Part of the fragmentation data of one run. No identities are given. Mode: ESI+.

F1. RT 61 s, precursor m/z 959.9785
mzs = [273.0447,941.0056,226.9454,957.9915,901.5706,912.7556,762.5622]
intensities = [1.00,0.77,0.67,0.64,0.53,0.53,0.49]

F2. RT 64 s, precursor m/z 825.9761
mzs = [825.9639,693.9309,823.0257,555.8445,274.9320,692.0010,400.9999,712.9529,295.8572,470.9102,563.9393,761.5563,469.9137,757.9742,597.8619,822.0170,583.9319,695.9454,633.7197]
intensities = [1.00,0.19,0.12,0.10,0.09,0.09,0.09,0.08,0.08,0.08,0.08,0.08,0.08,0.08,0.07,0.06,0.06,0.06,0.05]

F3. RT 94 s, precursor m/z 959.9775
mzs = [940.9803,957.9865,442.4742,451.5035,498.4887,851.7661,545.9515,941.4877,943.0593,776.0080,818.6849,660.0513,697.0151,916.4506,511.8087,944.0130,779.0046,902.0028,122.1336,549.8085,748.7430,490.4655]
intensities = [1.00,0.76,0.51,0.43,0.42,0.40,0.38,0.37,0.37,0.36,0.35,0.34,0.34,0.34,0.32,0.32,0.31,0.31,0.30,0.30,0.30,0.29]

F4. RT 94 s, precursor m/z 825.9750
mzs = [825.9661,695.9351,693.9415,449.9360,288.0298,789.9967,823.0315,378.9081,247.8933,394.2972,517.7463,319.9411,823.6122,469.9139,822.0112,753.6193,337.8811,361.9221,471.9214,563.1931,569.0125,583.9224]
intensities = [1.00,0.16,0.13,0.11,0.11,0.10,0.10,0.09,0.09,0.09,0.09,0.08,0.08,0.08,0.08,0.08,0.07,0.07,0.07,0.07,0.07,0.07]

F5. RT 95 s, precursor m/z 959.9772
mzs = [941.4633,957.9863,746.9744,829.0299,697.9823,498.9821,462.9805,903.0012,950.0117,898.2928,913.6815,433.4760,567.8026,724.1920,902.0126,363.9658,677.9929,313.1993,746.7242,628.8467,872.0340,940.9579]
intensities = [1.00,0.77,0.75,0.75,0.70,0.67,0.66,0.62,0.60,0.56,0.56,0.55,0.55,0.55,0.55,0.53,0.53,0.52,0.52,0.51,0.51,0.48]

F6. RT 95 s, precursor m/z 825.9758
mzs = [825.9665,581.9169,678.8092,171.0799,693.9452,357.9126,455.4619,413.2714,763.3151,516.0226,694.4797,823.0186,711.9456]
intensities = [1.00,0.12,0.08,0.08,0.08,0.07,0.07,0.06,0.06,0.06,0.06,0.06,0.05]

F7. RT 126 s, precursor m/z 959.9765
mzs = [959.9628,957.9821,940.9611,442.4852,409.9406,465.5063,395.4860,842.5162,377.4609,946.0876,506.5549,579.9551,707.2141,842.0426,677.9724]
intensities = [1.00,0.23,0.14,0.11,0.08,0.08,0.07,0.07,0.06,0.06,0.06,0.06,0.05,0.05,0.04]

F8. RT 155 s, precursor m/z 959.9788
mzs = [941.0010,901.9886,395.4819,414.9277,395.9785,815.3401,948.5004,957.9858,301.3379,792.9362,902.8675,134.9987,386.9695,923.0112,794.1246,853.6898,950.6161,941.4756]
intensities = [1.00,0.88,0.83,0.81,0.79,0.79,0.76,0.67,0.66,0.66,0.66,0.64,0.64,0.64,0.62,0.62,0.60,0.55]

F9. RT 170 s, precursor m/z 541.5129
mzs = [498.4918,507.4966,480.4794,489.9874,510.0018,498.9922,498.6577,489.4860,480.9772,424.4721,519.0065,464.9954,507.9989,454.0148,520.0132,499.4943,528.0083,451.4854,454.9286,499.1601,500.4629,521.9756]
intensities = [1.00,0.33,0.18,0.15,0.15,0.13,0.12,0.12,0.12,0.11,0.09,0.09,0.09,0.08,0.08,0.07,0.07,0.07,0.07,0.07,0.07,0.07]

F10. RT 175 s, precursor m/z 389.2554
mzs = [389.2500,149.0244,167.0362,255.0700,168.0351,303.0447,283.2137,353.2070,161.1040,329.9319,365.1934,223.0647,115.9995,203.0923,321.0351,133.0841,274.8928,387.2203,155.0714,313.9396,352.1863,173.0745]
intensities = [1.00,0.26,0.08,0.07,0.07,0.07,0.07,0.07,0.06,0.06,0.06,0.06,0.06,0.06,0.06,0.06,0.06,0.06,0.06,0.06,0.06,0.05]

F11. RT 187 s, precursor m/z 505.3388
mzs = [505.3320,439.2528,443.3038,402.1089,291.9748,365.8477,358.7981,428.9986,503.8040,377.1246,387.7374,287.9624,353.1471,364.8397,472.8431,201.1090,337.1099,376.8541,383.2478,447.2976,503.3127,439.1652]
intensities = [1.00,0.09,0.09,0.09,0.08,0.08,0.08,0.08,0.08,0.08,0.07,0.07,0.07,0.07,0.07,0.07,0.07,0.07,0.06,0.06,0.06,0.06]

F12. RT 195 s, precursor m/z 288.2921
mzs = [288.2884,273.2161,286.3098,245.9662,238.9945,286.3369,142.1268,120.1042,112.1059,131.9660,244.2578]
intensities = [1.00,0.16,0.16,0.09,0.09,0.08,0.08,0.08,0.07,0.06,0.05]

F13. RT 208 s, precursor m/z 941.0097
mzs = [313.1714,141.0683,865.3068,548.6663,640.7304,680.8593,657.8041,473.1938,863.1947,607.7619,928.2493,752.6696,810.7500]
intensities = [1.00,0.94,0.94,0.90,0.88,0.88,0.84,0.80,0.74,0.72,0.72,0.70,0.70]

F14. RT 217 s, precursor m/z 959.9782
mzs = [959.9670,957.9630,727.7744,941.5235,712.0066,602.9340,773.8424,942.9562,319.2227,896.9696,892.7487,916.1320,856.8564,211.1284,688.7806,755.8342,338.8917,817.2797,823.5443,940.9772]
intensities = [1.00,0.08,0.07,0.06,0.06,0.06,0.06,0.06,0.05,0.05,0.05,0.05,0.05,0.05,0.04,0.04,0.04,0.04,0.04,0.04]

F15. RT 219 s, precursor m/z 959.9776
mzs = [957.9873,270.9834,911.8780,442.4996,403.0472,940.9581,459.3053,888.5257,912.3889,561.9330,951.8687,578.8389,858.8089,433.1469,529.8437,889.8253,902.0159,133.9776]
intensities = [1.00,0.90,0.81,0.80,0.78,0.78,0.76,0.76,0.75,0.68,0.68,0.64,0.64,0.61,0.61,0.59,0.54,0.53]

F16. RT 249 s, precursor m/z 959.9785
mzs = [918.8203,495.2771,873.7961,565.9643,632.9808,424.4803,544.0887,953.2076,885.2186,135.0034,854.7836,950.5060,957.9831]
intensities = [1.00,0.94,0.94,0.92,0.86,0.80,0.80,0.76,0.74,0.72,0.70,0.70,0.54]

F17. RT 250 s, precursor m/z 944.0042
mzs = [607.9040,457.8521,739.1194,525.7562,825.3497,865.3943,128.9565,609.1558,847.6245,875.6935,595.7863,282.1462,415.7917]
intensities = [1.00,0.93,0.84,0.80,0.80,0.80,0.78,0.78,0.76,0.76,0.75,0.73,0.64]

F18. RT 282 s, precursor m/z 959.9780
mzs = [958.0002,655.2084,442.9811,940.9892,205.0396,854.8651,597.0598,491.0521,888.7393,604.7726,301.2078,941.4838,873.7571,853.8588,523.2177,879.4019,705.3682,761.4031]
intensities = [1.00,0.82,0.81,0.81,0.73,0.69,0.66,0.64,0.63,0.61,0.60,0.60,0.57,0.55,0.54,0.54,0.52,0.52]

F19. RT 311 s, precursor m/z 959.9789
mzs = [959.9667,800.7340,906.8669,857.0020,958.0165,642.2929,442.4912,808.8300,958.4376,256.8817,458.9940,572.2979,852.8705,723.3357,897.7147,430.9174,556.8824,573.8652,429.0810,851.5981,904.2678,228.9525]
intensities = [1.00,0.06,0.06,0.05,0.05,0.05,0.05,0.05,0.04,0.04,0.04,0.04,0.04,0.04,0.04,0.04,0.04,0.04,0.04,0.04,0.04,0.04]

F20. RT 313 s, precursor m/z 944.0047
mzs = [943.9918,901.8455,192.9386,869.2097,227.9568,192.1653,538.8788,904.4173,879.8444]
intensities = [1.00,0.04,0.04,0.04,0.04,0.03,0.03,0.03,0.03]

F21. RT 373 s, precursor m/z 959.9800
mzs = [480.4894,260.9321,906.8296,226.9510,907.8907,913.2595,628.8710,333.9160,915.2693,881.5560,956.5457,957.9734,541.8389,868.8205]
intensities = [1.00,0.90,0.85,0.78,0.72,0.67,0.65,0.63,0.63,0.62,0.62,0.62,0.58,0.55]

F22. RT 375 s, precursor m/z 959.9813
mzs = [267.0172,866.3885,875.2742,909.2343,210.0768,337.2007,753.1488,956.7795,825.8174,926.1509,814.7711,556.7830,338.9608,385.2211,874.7031,833.7286,919.7241]
intensities = [1.00,0.90,0.88,0.88,0.78,0.75,0.75,0.75,0.73,0.70,0.68,0.66,0.64,0.64,0.64,0.63,0.59]

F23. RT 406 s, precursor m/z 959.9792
mzs = [737.9619,941.0071,602.7235,799.3602,869.3569,808.2411,958.0358,327.9970,565.9216,684.9310,957.9906]
intensities = [1.00,0.98,0.91,0.91,0.91,0.86,0.86,0.82,0.82,0.82,0.70]

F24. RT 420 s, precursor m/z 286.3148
mzs = [284.3323,111.1155,158.1194,204.1029,249.2047,146.9621,99.0414,198.0555,205.1021,158.0493,253.2137,121.1064,226.9751,230.8714,145.1199,185.1327,265.0956,266.0491,158.9965,220.9324,267.2646,148.0014]
intensities = [1.00,0.59,0.42,0.42,0.39,0.39,0.38,0.36,0.36,0.36,0.36,0.33,0.33,0.33,0.32,0.32,0.32,0.32,0.30,0.30,0.30,0.30]

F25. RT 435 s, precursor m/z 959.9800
mzs = [226.9528,437.1859,852.3116,913.3621,600.9362,398.8785,501.7908,525.1900,829.2700,869.6783,910.6635,192.0631,202.9956,598.9522,514.9107,161.0154,447.8486,725.8044,736.1243,955.8506,780.6389,957.9926]
intensities = [1.00,0.98,0.96,0.85,0.83,0.81,0.81,0.81,0.81,0.81,0.79,0.77,0.77,0.77,0.75,0.73,0.73,0.73,0.73,0.73,0.67,0.60]

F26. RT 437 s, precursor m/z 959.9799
mzs = [226.9530,888.3292,863.3633,957.9874,366.8988,246.9416,135.0033,876.3113,873.2800,503.8482,576.8101,887.2145,311.1387,536.7923,772.4803,611.8550,588.8356,836.9387,617.0842,802.7902,506.8635,537.2443]
intensities = [1.00,0.66,0.49,0.49,0.47,0.46,0.45,0.45,0.44,0.43,0.43,0.43,0.42,0.41,0.41,0.40,0.39,0.38,0.37,0.37,0.36,0.36]

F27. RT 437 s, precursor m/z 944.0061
mzs = [943.9945,226.9488,698.9603,697.9557,647.7206,184.0724,804.1327,158.9614,339.0269,376.2628,868.6694,878.6812,437.0030,505.4487,685.7799,642.7867,265.9583,557.8452,891.8739,741.7236,884.5904,887.6888]
intensities = [1.00,0.12,0.09,0.09,0.08,0.08,0.08,0.07,0.07,0.07,0.07,0.07,0.07,0.07,0.06,0.06,0.06,0.06,0.06,0.06,0.06,0.06]

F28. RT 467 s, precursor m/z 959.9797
mzs = [226.9531,883.6674,942.7047,413.8702,646.6069,528.3739,850.8542,209.0370,890.7867,902.2335,253.0808,499.2220,913.7233,871.7575,944.7100,362.9207,957.9922]
intensities = [1.00,0.80,0.80,0.78,0.78,0.75,0.75,0.73,0.73,0.73,0.71,0.65,0.65,0.64,0.64,0.58,0.55]

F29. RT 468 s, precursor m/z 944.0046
mzs = [158.9655,263.1229,851.7775,735.0235,828.7087,260.2063,612.1800,706.7849,738.1772,572.2355,741.8538,430.9129,363.9239,313.1675,897.8333,226.9529]
intensities = [1.00,0.93,0.89,0.83,0.83,0.80,0.80,0.78,0.76,0.74,0.74,0.72,0.70,0.67,0.65,0.61]

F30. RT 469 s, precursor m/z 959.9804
mzs = [959.9662,158.9639,667.8045,923.6096,823.2864,377.7970,604.8749,929.4614,866.7173,226.9507,895.7413,440.7511,902.8193,573.0546,769.6509,701.1244,736.8104,866.8110,288.9132,672.6326,957.9604]
intensities = [1.00,0.07,0.06,0.06,0.06,0.05,0.05,0.05,0.05,0.05,0.05,0.05,0.04,0.04,0.04,0.04,0.04,0.04,0.04,0.03,0.03]

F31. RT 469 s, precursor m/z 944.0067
mzs = [845.2673,294.9474,845.0474,161.0180,228.9614,872.0160,425.3128,854.8062,475.3646,877.7907,503.1649,226.9478,885.1291]
intensities = [1.00,0.98,0.96,0.94,0.92,0.82,0.80,0.80,0.78,0.78,0.76,0.73,0.71]

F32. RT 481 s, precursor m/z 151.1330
mzs = [135.1038,134.1001,111.0946,136.1054,120.0804,133.9648,135.1398,107.0748,132.0026,149.0225]
intensities = [1.00,0.45,0.32,0.27,0.25,0.19,0.19,0.14,0.14,0.13]

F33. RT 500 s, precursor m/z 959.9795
mzs = [215.1319,300.0517,474.1896,314.9416,578.2833,891.3275,950.6467,921.2284,827.8097,936.5374,480.1933,284.9947,174.9488,277.1375,226.9545,853.2303,483.8941,958.0097]
intensities = [1.00,0.93,0.93,0.91,0.89,0.85,0.83,0.79,0.77,0.76,0.74,0.72,0.70,0.70,0.68,0.68,0.66,0.62]

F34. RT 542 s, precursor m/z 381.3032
mzs = [379.1276,234.1246,268.8385,339.3862,160.9700,339.1516,226.9603,341.2145,243.9368,379.2128]
intensities = [1.00,0.92,0.92,0.90,0.82,0.80,0.73,0.73,0.71,0.61]

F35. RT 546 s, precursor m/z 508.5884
mzs = [439.1498,241.8022,139.0357,442.2857,226.9512,288.9153,433.2460,485.2345,158.9639,419.2887,437.2456,371.1587,379.9120,373.8155,441.2865,417.2292,440.0995,347.2773,465.2740,310.8439,374.9052,505.5382]
intensities = [1.00,0.79,0.76,0.75,0.73,0.73,0.73,0.73,0.71,0.71,0.71,0.68,0.68,0.65,0.65,0.63,0.63,0.62,0.62,0.60,0.60,0.60]

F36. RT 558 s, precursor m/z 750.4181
mzs = [709.3796,711.3821,710.3799,712.3812,577.5093,711.9424,693.3507,695.3485,709.1626,584.2954,227.9597,556.8586,614.0330,694.3357,288.9255,385.2235,632.4199,265.9617,653.3348,709.1255,418.8773,474.9353]
intensities = [1.00,0.57,0.52,0.39,0.14,0.10,0.09,0.08,0.07,0.07,0.07,0.07,0.06,0.06,0.06,0.06,0.06,0.06,0.06,0.06,0.05,0.05]

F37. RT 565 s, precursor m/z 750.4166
mzs = [709.3781,710.3801,711.3780,712.3892,653.3132,693.3411,695.3450,226.9505,694.3530,474.3888,415.2397,713.3987,488.9635,728.4072,339.1442,387.2042,530.8469,575.5101,713.2808,283.8903,576.5146,646.2627]
intensities = [1.00,0.51,0.29,0.23,0.07,0.07,0.06,0.06,0.06,0.05,0.05,0.05,0.05,0.05,0.05,0.05,0.05,0.05,0.05,0.05,0.05,0.05]

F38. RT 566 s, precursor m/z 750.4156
mzs = [709.3790,711.3756,710.3848,712.3787,362.9260,384.2103,719.7747,654.3206,458.2776,711.7065,632.4347,205.0851,477.9106,664.0349,678.3163,694.3548,311.2545,435.1660,441.2834,531.7873,748.4487,474.3931]
intensities = [1.00,0.61,0.41,0.33,0.07,0.07,0.07,0.07,0.06,0.06,0.06,0.06,0.06,0.06,0.06,0.06,0.05,0.05,0.05,0.05,0.05,0.05]

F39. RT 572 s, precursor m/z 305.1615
mzs = [305.1584,219.9985,121.1042,303.1497,200.8773,260.8870,107.9641,282.7946,303.0979]
intensities = [1.00,0.13,0.11,0.09,0.09,0.08,0.08,0.08,0.05]

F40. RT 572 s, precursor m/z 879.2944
mzs = [471.1026,473.1024,472.1059,474.0983,172.1136,475.0983,605.8992,815.5267,450.8689,470.0508,472.2625,339.1843,541.9453,613.8893,796.2450,300.9892,158.9636,203.1430,437.9475,874.4911,260.8806,268.0334]
intensities = [1.00,0.63,0.40,0.24,0.19,0.16,0.05,0.04,0.04,0.04,0.04,0.04,0.04,0.04,0.04,0.04,0.04,0.04,0.04,0.04,0.04,0.04]

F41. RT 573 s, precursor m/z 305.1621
mzs = [303.2278,216.0550,297.2896,303.1065,194.9726,220.9264,287.1958,258.1907,177.1243,303.1496]
intensities = [1.00,0.98,0.98,0.98,0.95,0.93,0.86,0.84,0.81,0.60]

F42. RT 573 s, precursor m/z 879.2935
mzs = [471.1029,473.1000,474.1081,472.1063,475.0982,330.9370,271.0485,410.9640,669.8524,226.9537,346.2394,436.8487,173.1174,217.1035,287.0407,567.0245,877.5187,95.0480,221.0684,515.1949,747.8331,116.0507]
intensities = [1.00,0.59,0.39,0.26,0.15,0.09,0.09,0.08,0.08,0.08,0.08,0.08,0.07,0.07,0.07,0.07,0.07,0.07,0.07,0.07,0.07,0.07]

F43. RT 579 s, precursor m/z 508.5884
mzs = [508.5809,439.1523,473.2495,329.1512,172.1200,271.3109,341.3136,441.3027,375.2135,199.0931,382.8384,505.3311,301.2075,256.3014,421.2551,491.1795,226.9527,467.2318,471.1192,437.2356]
intensities = [1.00,0.11,0.07,0.07,0.07,0.07,0.07,0.06,0.06,0.06,0.06,0.06,0.05,0.05,0.05,0.05,0.04,0.04,0.04,0.04]

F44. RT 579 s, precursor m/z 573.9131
mzs = [573.9060,571.4601,226.9512,571.4077,508.3027,371.1603,475.1953,509.9687,314.9167,553.5291,565.4006,570.5513,439.0563,197.1323,540.3481,200.9508,283.2636,362.9260,407.1927,529.4905,168.9390,265.9648]
intensities = [1.00,0.92,0.91,0.88,0.71,0.67,0.67,0.67,0.64,0.56,0.55,0.55,0.54,0.51,0.51,0.50,0.50,0.50,0.50,0.50,0.49,0.49]

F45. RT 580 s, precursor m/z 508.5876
mzs = [508.5806,485.8091,235.1305,373.2002,463.4172,336.9342,437.2361,440.1497,268.3166,165.0890,142.0603,270.3154,256.2918,183.0990,422.2157,505.2922,441.2895]
intensities = [1.00,0.09,0.08,0.07,0.07,0.06,0.06,0.06,0.06,0.05,0.05,0.05,0.05,0.05,0.05,0.05,0.04]

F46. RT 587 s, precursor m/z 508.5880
mzs = [508.5829,188.1013,373.2158,358.2666,298.3615,144.0790,226.9423,329.2345,297.9904,373.7166,236.9897,505.7936,256.2999,471.0978,377.2017,474.8097,316.8021,423.3453,121.0978,373.3157,260.9356,373.1235]
intensities = [1.00,0.10,0.10,0.09,0.08,0.08,0.07,0.07,0.07,0.07,0.07,0.07,0.06,0.06,0.06,0.06,0.06,0.06,0.06,0.06,0.06,0.06]

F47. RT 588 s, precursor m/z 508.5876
mzs = [508.5808,505.3043,177.1107,302.9822,471.3425,464.9053,499.3529,276.1711,254.1395,506.8101,241.1684,499.8594,506.5539,308.8823,239.0930,373.7080,371.1617,166.0853,477.3369,506.2278,398.9226,494.7945]
intensities = [1.00,0.11,0.09,0.08,0.08,0.08,0.08,0.07,0.07,0.07,0.07,0.07,0.07,0.07,0.06,0.06,0.06,0.06,0.06,0.06,0.06,0.06]

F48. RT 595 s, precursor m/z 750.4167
mzs = [709.3779,710.3818,711.3779,712.3781,693.3463,226.9535,713.3848,709.1201,695.3411,746.8428]
intensities = [1.00,0.65,0.58,0.20,0.08,0.05,0.05,0.04,0.04,0.04]

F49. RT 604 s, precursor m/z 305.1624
mzs = [174.8987,215.1259,189.0029,303.1039,263.1422,303.1432,303.1731]
intensities = [1.00,0.80,0.69,0.69,0.67,0.67,0.47]

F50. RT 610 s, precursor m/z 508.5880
mzs = [226.9537,505.3505,270.3145,505.3063,311.9749,187.0845,451.3852,492.5172,306.8939,288.9391,373.1504,221.1308,432.2485,282.3033,469.7883,281.1242,316.8092,505.1134,505.5519,108.0904,499.8627,506.5558]
intensities = [1.00,0.90,0.85,0.71,0.55,0.52,0.51,0.51,0.49,0.47,0.47,0.46,0.45,0.44,0.44,0.43,0.43,0.43,0.43,0.42,0.42,0.42]

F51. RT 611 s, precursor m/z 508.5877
mzs = [442.2526,190.8736,372.1592,437.2258,254.1427,357.8073,469.3269,178.9915,444.0247,489.8048,256.2971,306.8987,438.2445,421.2187,483.2860,506.2726,284.3400,440.1583,465.7381,486.9329,465.2529,285.3309]
intensities = [1.00,0.77,0.74,0.68,0.62,0.62,0.61,0.59,0.59,0.57,0.55,0.55,0.55,0.54,0.54,0.54,0.53,0.53,0.51,0.51,0.50,0.49]

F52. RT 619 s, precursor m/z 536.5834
mzs = [536.5766,265.9583,533.8640,245.0595,336.9306,401.9345,473.0635,173.0756,520.4851,340.3585,434.9088,265.9941,426.2122,226.9467,434.1911,505.3996,521.7889,264.9338,320.8673,270.3121,284.2907,426.8082]
intensities = [1.00,0.14,0.13,0.13,0.13,0.11,0.11,0.11,0.11,0.11,0.11,0.10,0.10,0.10,0.10,0.10,0.10,0.09,0.09,0.09,0.09,0.09]

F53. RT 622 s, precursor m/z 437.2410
mzs = [437.2346,180.9913,320.8638,388.8628,434.2037,159.1347,371.1661,183.1288,265.9585,298.3375,298.8946,296.8098,406.7072,315.1501,389.1768,435.2093,276.1578,427.1497,305.1512,389.8327,428.8954,364.1709]
intensities = [1.00,0.10,0.09,0.09,0.09,0.09,0.09,0.09,0.08,0.08,0.08,0.08,0.08,0.07,0.07,0.07,0.07,0.07,0.07,0.07,0.07,0.07]

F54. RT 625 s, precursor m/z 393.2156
mzs = [149.0235,317.1918,184.8861,322.2555,283.2570,349.2883,391.1871,226.9423,265.9647,167.0370,260.9034,332.1751,307.9805,313.1676,307.0836,391.3902,261.1221,391.3272,390.2571,158.9652]
intensities = [1.00,0.45,0.38,0.37,0.35,0.35,0.35,0.33,0.32,0.30,0.30,0.30,0.29,0.29,0.28,0.27,0.26,0.26,0.25,0.21]

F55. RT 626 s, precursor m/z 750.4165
mzs = [709.3779,711.3777,710.3794,712.3824,713.3784,746.8394,694.3428,226.9479,693.3430,695.3423,748.8574]
intensities = [1.00,0.81,0.63,0.26,0.06,0.06,0.05,0.05,0.04,0.03,0.03]

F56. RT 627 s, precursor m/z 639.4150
mzs = [639.4056,283.2624,569.3126,599.0695,187.0600,637.3594,195.0562,256.2408,363.9328,375.1983,523.2356,599.9222,415.2683,162.9023,377.2596,173.1555,353.9702,447.8952,226.9511,391.1815,241.1004,306.8987]
intensities = [1.00,0.15,0.11,0.09,0.08,0.08,0.07,0.07,0.07,0.07,0.07,0.07,0.07,0.07,0.07,0.06,0.06,0.06,0.06,0.06,0.06,0.06]

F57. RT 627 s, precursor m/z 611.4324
mzs = [226.9501,609.3969,273.2025,608.7676,158.9664,173.1608,230.0045,243.9392,474.9353,486.8186,578.3407,499.7514,608.4043,286.0203,569.4920,326.9778,367.8983,476.9455,543.9724,573.4073,300.9936,609.3030]
intensities = [1.00,0.99,0.71,0.71,0.70,0.64,0.63,0.62,0.62,0.61,0.59,0.58,0.58,0.57,0.57,0.55,0.54,0.53,0.53,0.51,0.50,0.50]

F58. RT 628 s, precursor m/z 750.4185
mzs = [709.3792,711.3757,710.3820,712.3766,158.9604,750.4197,226.9543,695.3409,631.4136,694.3520,693.3551,711.5044,417.2011,227.2063,487.1789,611.7324]
intensities = [1.00,0.66,0.47,0.22,0.06,0.05,0.05,0.05,0.04,0.04,0.04,0.04,0.04,0.03,0.03,0.03]

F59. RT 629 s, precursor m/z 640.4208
mzs = [283.2614,158.9621,640.4115,362.9377,257.0252,637.4499,226.9533,579.3704,638.5984,310.9213,571.8646,638.3446,108.0791,437.2321,557.2769,150.0690,514.2295,571.2460,607.3951,474.0944,569.3304,188.0985]
intensities = [1.00,0.80,0.76,0.61,0.51,0.51,0.44,0.39,0.38,0.35,0.33,0.32,0.32,0.32,0.32,0.31,0.31,0.31,0.31,0.30,0.30,0.29]

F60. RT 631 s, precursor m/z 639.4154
mzs = [311.2991,569.3217,226.9470,157.0428,637.2490,441.5163,135.1168,363.9203,430.9793,471.0963,636.4806,158.9633,594.4367,620.6592,596.9722,401.2274,297.9149,320.8603,622.6589,232.9842,420.8693,515.8781]
intensities = [1.00,0.92,0.61,0.51,0.51,0.50,0.49,0.49,0.48,0.48,0.47,0.46,0.46,0.45,0.44,0.42,0.41,0.41,0.41,0.40,0.40,0.40]

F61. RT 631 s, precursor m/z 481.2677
mzs = [441.2947,442.2990,443.3004,129.9846,434.9298,365.4177,407.7876,189.0004,412.1193,170.9993,226.9574,183.9943,439.3195,478.3245,439.2820,345.9105,395.1713,214.0388,350.1913,465.2315,265.9521,413.2676]
intensities = [1.00,0.21,0.17,0.09,0.09,0.08,0.08,0.08,0.08,0.07,0.07,0.07,0.07,0.07,0.07,0.06,0.06,0.06,0.06,0.06,0.06,0.06]

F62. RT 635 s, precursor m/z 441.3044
mzs = [438.2356,226.9525,316.1471,351.2012,265.9033,319.1514,439.2366,158.9681,439.2818,218.9227,439.3277,360.3074,395.2028,438.7314,439.5029,156.9156,171.1138,306.8943,172.1123,315.1653,399.2504,201.0779]
intensities = [1.00,0.87,0.76,0.70,0.58,0.58,0.58,0.55,0.55,0.54,0.53,0.51,0.51,0.51,0.49,0.48,0.48,0.47,0.46,0.46,0.46,0.45]

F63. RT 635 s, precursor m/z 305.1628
mzs = [303.1086,274.1441,129.9959,101.0579,265.1477,303.1901,303.1352,158.9615]
intensities = [1.00,0.60,0.59,0.49,0.42,0.36,0.32,0.31]

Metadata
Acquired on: maXis
Study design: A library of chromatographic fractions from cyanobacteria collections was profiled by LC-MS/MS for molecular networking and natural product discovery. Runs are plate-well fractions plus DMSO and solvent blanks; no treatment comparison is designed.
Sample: method: LC-ESI-qToF MS/MS, maXis; run type: blank
Title: Cyanobacteria
